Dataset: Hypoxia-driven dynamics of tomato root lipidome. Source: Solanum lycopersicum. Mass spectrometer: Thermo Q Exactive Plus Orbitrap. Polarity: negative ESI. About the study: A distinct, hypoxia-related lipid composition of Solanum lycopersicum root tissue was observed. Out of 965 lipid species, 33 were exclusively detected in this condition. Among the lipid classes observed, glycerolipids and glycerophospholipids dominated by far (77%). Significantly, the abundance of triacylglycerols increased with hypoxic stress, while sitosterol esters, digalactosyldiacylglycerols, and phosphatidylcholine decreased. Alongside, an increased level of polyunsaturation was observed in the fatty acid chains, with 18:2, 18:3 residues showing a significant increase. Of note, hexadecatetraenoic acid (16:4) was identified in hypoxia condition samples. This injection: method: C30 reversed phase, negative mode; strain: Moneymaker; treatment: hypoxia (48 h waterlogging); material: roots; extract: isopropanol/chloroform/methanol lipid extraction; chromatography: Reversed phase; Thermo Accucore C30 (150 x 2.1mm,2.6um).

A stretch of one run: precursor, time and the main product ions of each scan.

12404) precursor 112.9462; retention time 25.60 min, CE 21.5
strong (>30%): 68.994

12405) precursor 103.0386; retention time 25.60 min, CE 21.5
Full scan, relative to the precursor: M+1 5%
strong (>30%): 57.033 70.919 103.039
medium (5-30%): 59.049

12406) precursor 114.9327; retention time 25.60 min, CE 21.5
strong (>30%): 68.994 99.924 114.933
medium (5-30%): 97.930
weak (<5%): 82.901

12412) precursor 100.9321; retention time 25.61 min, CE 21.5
strong (>30%): 68.990 100.932

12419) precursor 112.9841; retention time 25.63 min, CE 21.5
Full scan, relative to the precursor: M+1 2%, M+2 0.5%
strong (>30%): 68.994
medium (5-30%): 112.984

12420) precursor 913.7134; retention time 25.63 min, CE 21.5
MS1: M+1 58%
strong (>30%): 75.923 103.060 203.845 205.057 251.960 551.694

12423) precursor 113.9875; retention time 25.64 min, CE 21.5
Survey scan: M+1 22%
strong (>30%): 68.994 69.998
medium (5-30%): 113.988
weak (<5%): 59.049 97.930 97.959

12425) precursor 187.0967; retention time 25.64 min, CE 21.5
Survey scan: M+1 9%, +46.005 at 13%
strong (>30%): 125.096 187.097
medium (5-30%): 142.897 143.898 158.892 159.893
weak (<5%): 53.022 99.925 143.070

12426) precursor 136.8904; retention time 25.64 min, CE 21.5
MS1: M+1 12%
strong (>30%): 136.890
medium (5-30%): 71.077 93.033 93.044

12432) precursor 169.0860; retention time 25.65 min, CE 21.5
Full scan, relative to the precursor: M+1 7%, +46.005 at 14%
strong (>30%): 125.096
medium (5-30%): 125.059 169.086
weak (<5%): 71.049

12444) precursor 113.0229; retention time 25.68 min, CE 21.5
strong (>30%): 68.994

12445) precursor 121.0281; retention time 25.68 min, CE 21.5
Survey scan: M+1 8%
strong (>30%): 121.028
medium (5-30%): 71.224
weak (<5%): 71.220 75.546 118.118 118.786

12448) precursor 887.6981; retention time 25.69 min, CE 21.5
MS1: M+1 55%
strong (>30%): 96.907 353.191 362.166 511.817 616.182 654.690

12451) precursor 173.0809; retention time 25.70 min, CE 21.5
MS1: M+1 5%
strong (>30%): 111.080 173.081
medium (5-30%): 59.012 60.050 129.878
weak (<5%): 88.872 167.046

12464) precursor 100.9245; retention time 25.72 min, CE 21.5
strong (>30%): 99.924 100.925 100.932
medium (5-30%): 100.944
weak (<5%): 101.023

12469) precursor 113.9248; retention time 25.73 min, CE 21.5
strong (>30%): 68.994 69.998 113.925
medium (5-30%): 97.930
weak (<5%): 57.033 59.049

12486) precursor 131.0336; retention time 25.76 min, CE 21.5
strong (>30%): 87.044 99.924 113.925 131.034
medium (5-30%): 85.064 118.906

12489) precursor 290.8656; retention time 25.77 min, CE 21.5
strong (>30%): 258.876
medium (5-30%): 164.888
weak (<5%): 62.897 82.936 181.852

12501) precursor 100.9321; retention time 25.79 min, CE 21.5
strong (>30%): 100.932
weak (<5%): 50.896

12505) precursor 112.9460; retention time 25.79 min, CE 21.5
strong (>30%): 68.994

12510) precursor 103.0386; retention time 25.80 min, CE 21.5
strong (>30%): 57.033
medium (5-30%): 59.049 63.945 93.122 103.039

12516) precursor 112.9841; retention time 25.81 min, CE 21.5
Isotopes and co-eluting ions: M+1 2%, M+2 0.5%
strong (>30%): 68.994
medium (5-30%): 112.984

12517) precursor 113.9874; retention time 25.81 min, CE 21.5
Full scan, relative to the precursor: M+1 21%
strong (>30%): 68.994 69.998
medium (5-30%): 97.930 113.988
weak (<5%): 57.033

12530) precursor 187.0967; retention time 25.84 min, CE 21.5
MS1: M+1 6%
strong (>30%): 125.096 143.898 158.892 159.893 187.097
medium (5-30%): 70.913 70.917 115.919 142.897
weak (<5%): 68.009 113.925 126.100

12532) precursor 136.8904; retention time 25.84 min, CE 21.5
strong (>30%): 136.890
medium (5-30%): 93.033 93.044
weak (<5%): 69.944 89.082 95.906

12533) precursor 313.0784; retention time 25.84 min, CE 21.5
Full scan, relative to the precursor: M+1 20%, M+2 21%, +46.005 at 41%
strong (>30%): 91.021
medium (5-30%): 75.007 163.839
weak (<5%): 62.023 112.985 227.264 297.048

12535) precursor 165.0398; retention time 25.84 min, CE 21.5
strong (>30%): 71.045 149.009 165.040
medium (5-30%): 121.028 121.065

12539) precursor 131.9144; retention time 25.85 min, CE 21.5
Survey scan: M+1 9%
strong (>30%): 115.919
medium (5-30%): 70.437 70.441 99.924
weak (<5%): 58.570 63.114 63.232 68.271 103.666

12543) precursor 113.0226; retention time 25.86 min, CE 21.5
strong (>30%): 68.994

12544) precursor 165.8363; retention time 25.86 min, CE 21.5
strong (>30%): 165.836
medium (5-30%): 70.994 70.998
weak (<5%): 51.107 56.132 62.329 62.474 153.262
